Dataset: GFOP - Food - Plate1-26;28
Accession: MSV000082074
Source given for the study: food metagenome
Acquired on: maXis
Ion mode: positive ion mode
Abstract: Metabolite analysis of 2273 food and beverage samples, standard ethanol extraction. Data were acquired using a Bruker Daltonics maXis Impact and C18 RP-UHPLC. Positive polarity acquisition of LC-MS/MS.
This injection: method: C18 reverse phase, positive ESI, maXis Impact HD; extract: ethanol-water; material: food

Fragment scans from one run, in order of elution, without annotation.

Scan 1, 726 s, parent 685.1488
# m/e;INTENSITY
389.2557;78
409.2697;74
447.2899;84
683.4258;100

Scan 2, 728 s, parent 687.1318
# m/e;INTENSITY
380.2419;3
389.2509;3
438.2894;3
467.3116;4
496.3259;5
616.5042;6
685.4333;24
687.1338;100

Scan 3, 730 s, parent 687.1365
# m/e;INTENSITY
554.3702;4
685.4355;25
687.1333;100

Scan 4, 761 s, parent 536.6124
# m/e;INTENSITY
282.2814;9
318.7902;5
534.5479;5
536.6153;100

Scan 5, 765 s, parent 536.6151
# m/e;INTENSITY
282.2866;7
536.6131;100
